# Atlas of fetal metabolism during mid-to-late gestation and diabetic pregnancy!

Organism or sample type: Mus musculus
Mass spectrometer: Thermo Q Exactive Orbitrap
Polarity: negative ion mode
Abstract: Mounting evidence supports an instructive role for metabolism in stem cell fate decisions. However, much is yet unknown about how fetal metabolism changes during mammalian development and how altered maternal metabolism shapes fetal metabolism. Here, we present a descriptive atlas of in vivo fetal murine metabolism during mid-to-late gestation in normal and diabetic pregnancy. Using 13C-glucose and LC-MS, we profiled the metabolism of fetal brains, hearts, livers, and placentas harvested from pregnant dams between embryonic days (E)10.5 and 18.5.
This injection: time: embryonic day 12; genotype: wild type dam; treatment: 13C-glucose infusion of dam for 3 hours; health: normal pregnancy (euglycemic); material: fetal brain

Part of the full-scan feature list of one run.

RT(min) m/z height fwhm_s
4.90 244.030 6.8e4 22
4.90 104.034 6.4e4 25
4.90 283.132 6.2e4 31
4.90 182.011 5.5e4 25
4.90 168.026 5.1e4 25
4.90 95.024 5.0e4 25
4.90 148.090 3.9e4 25
4.90 147.041 3.1e4 25
4.90 148.036 3.0e4 19
4.90 144.074 2.4e4 22
4.90 84.044 2.1e4 16
4.90 148.023 2.0e4 19
4.90 148.000 1.8e4 16
4.90 70.028 1.8e4 12
4.90 185.153 1.7e4 79
4.90 144.035 1.7e4 19
4.90 266.088 1.5e4 13
4.90 249.088 1.3e4 22
4.95 192.032 1.0e5 47
4.95 98.023 9.6e4 38
4.95 293.098 9.1e4 22
4.95 209.022 5.2e4 25
4.95 199.070 3.7e4 54
4.95 274.080 3.5e4 41
4.95 134.026 3.1e4 19
4.95 406.197 2.5e4 16
4.95 146.052 2.4e4 16
4.95 310.128 2.1e4 102
4.95 380.129 1.9e4 19
4.95 312.111 1.7e4 13
4.95 216.086 1.6e4 25
4.95 154.061 1.5e4 44
5.01 203.066 1.8e5 28
5.01 320.160 1.7e5 19
5.01 126.903 9.6e4 22
5.01 320.010 8.5e4 25
5.01 184.966 5.1e4 31
5.01 404.166 4.1e4 50
5.01 176.001 2.8e4 19
5.01 418.181 2.5e4 64
5.01 237.054 2.5e4 32
5.01 143.045 2.0e4 25
5.01 342.142 1.8e4 12
5.01 211.108 1.7e4 73
5.01 288.057 1.5e4 41
5.06 225.063 1.7e5 25
5.06 102.018 1.3e5 28
5.06 185.020 1.0e5 22
5.06 182.056 8.9e4 22
5.06 337.043 7.8e4 28
5.06 414.169 7.6e4 28
5.06 317.994 5.3e4 25
5.06 180.032 5.3e4 19
5.06 171.040 3.2e4 44
5.06 137.026 3.2e4 286
5.06 206.076 2.7e4 22
5.06 429.152 2.4e4 22
5.06 265.056 2.3e4 25
5.06 226.038 2.2e4 16
5.06 241.037 2.2e4 38
5.06 377.046 2.1e4 13
5.06 244.118 2.1e4 50
5.06 116.049 2.0e4 28
5.06 252.017 1.5e4 22
5.11 259.129 1.9e5 35
5.11 155.045 1.6e5 22
5.11 137.034 5.2e4 29
5.11 316.115 4.1e4 16
5.11 230.102 3.1e4 31
5.11 320.061 2.4e4 28
5.11 141.065 2.1e4 13
5.11 243.086 1.9e4 134
5.11 922.386 1.6e4 28
5.11 386.180 1.5e4 31
5.16 122.974 1.9e5 73
5.16 136.039 1.2e5 28
5.16 344.074 1.0e5 16
5.16 161.007 9.1e4 25
5.16 199.027 9.0e4 25
5.16 346.089 7.2e4 16
5.16 338.071 7.1e4 19
5.16 242.042 4.1e4 32
5.16 336.056 4.0e4 19
5.16 223.045 3.9e4 22
5.16 298.955 3.8e4 22
5.16 298.128 3.5e4 28
5.16 403.110 3.2e4 16
5.16 199.024 3.1e4 28
5.16 158.044 2.9e4 25
5.16 389.084 2.5e4 13
5.16 199.060 2.4e4 35
5.16 434.158 2.2e4 29
5.16 182.946 2.2e4 54
5.16 78.957 1.7e4 16
5.16 167.034 1.7e4 22
5.16 145.060 1.5e4 25
5.16 461.191 1.4e4 32
5.16 224.091 1.4e4 28
5.16 193.035 1.4e4 16
5.22 157.024 1.5e5 32
5.22 389.047 1.2e5 19
5.22 293.113 1.0e5 32
5.22 421.063 8.8e4 19
5.22 182.955 8.4e4 64
5.22 225.033 5.3e4 25
5.22 191.007 4.8e4 32
5.22 390.079 4.6e4 22
5.22 420.126 4.4e4 22
5.22 154.049 4.3e4 29
5.22 80.973 3.6e4 25
5.22 302.014 3.2e4 29
5.22 159.031 2.8e4 25
5.22 129.012 2.6e4 19
5.22 121.049 2.4e4 25
5.22 407.067 1.9e4 16
5.22 76.011 1.6e4 19
5.27 221.018 2.5e5 29
5.27 410.124 1.4e5 29
5.27 303.010 1.3e5 25
5.27 199.110 9.2e4 22
5.27 380.987 7.3e4 29
5.27 199.066 6.2e4 32
5.27 265.008 4.9e4 29
5.27 158.027 4.9e4 25
5.27 317.017 4.5e4 19
5.27 113.034 4.3e4 32
5.27 236.992 2.6e4 25
5.27 443.045 2.3e4 16
5.27 298.022 2.1e4 42
5.27 379.991 1.9e4 13
5.27 478.184 1.6e4 16
5.27 294.242 1.4e4 28
5.32 191.087 1.0e5 29
5.32 129.057 5.2e4 41
5.32 199.008 4.5e4 29
5.32 363.073 4.4e4 25
5.32 217.014 4.0e4 25
5.32 413.045 3.9e4 16
5.32 129.022 3.4e4 26
5.32 450.978 3.3e4 32
5.32 460.690 3.2e4 48
5.32 399.049 2.6e4 16
5.32 191.002 2.3e4 29
5.32 315.001 2.3e4 26
5.32 393.115 1.8e4 19
5.32 166.065 1.7e4 89
5.32 373.100 1.6e4 13
5.32 72.968 1.4e4 41
5.37 293.996 1.8e5 48
5.37 99.007 1.5e5 32
5.37 371.973 1.3e5 32
5.37 391.031 1.1e5 19
5.37 213.000 6.2e4 29
5.37 261.005 5.0e4 29
5.37 402.106 3.9e4 25
5.37 519.222 3.8e4 29
5.37 388.080 3.1e4 32
5.37 381.030 2.9e4 29
5.37 363.105 2.9e4 26
5.37 261.011 2.9e4 29
5.37 365.034 2.8e4 41
5.37 275.001 2.2e4 19
5.37 251.002 1.8e4 32
5.43 191.046 1.4e5 19
5.43 191.011 9.7e4 26
5.43 129.033 7.1e4 25
5.43 412.108 3.8e4 32
5.43 377.140 2.6e4 54
5.43 252.993 2.3e4 26
5.43 274.129 1.9e4 22
5.43 414.124 1.6e4 16
5.43 302.609 1.4e4 26
5.43 110.034 1.4e4 19
5.48 443.105 1.1e5 19
5.48 171.065 1.0e5 41
5.48 190.947 9.4e4 32
5.48 435.087 9.3e4 22
5.48 128.978 5.1e4 32
5.48 191.053 3.4e4 22
5.48 182.929 3.3e4 192
5.48 182.998 2.6e4 50
5.48 433.192 2.5e4 29
5.48 279.097 2.2e4 32
5.48 185.043 1.7e4 79
5.53 187.096 2.4e5 29
5.53 376.117 1.6e5 26
5.53 191.028 9.5e4 35
5.53 191.049 8.7e4 29
5.53 364.983 8.3e4 38
5.53 184.967 5.7e4 108
5.53 116.037 5.4e4 22
5.53 116.083 5.1e4 26
5.53 116.074 3.7e4 19
5.53 191.031 3.1e4 26
5.53 116.074 3.0e4 22
5.53 127.039 2.3e4 51
5.53 116.054 2.1e4 26
5.53 223.027 2.0e4 32
5.53 114.956 1.9e4 112
5.53 184.968 1.9e4 35
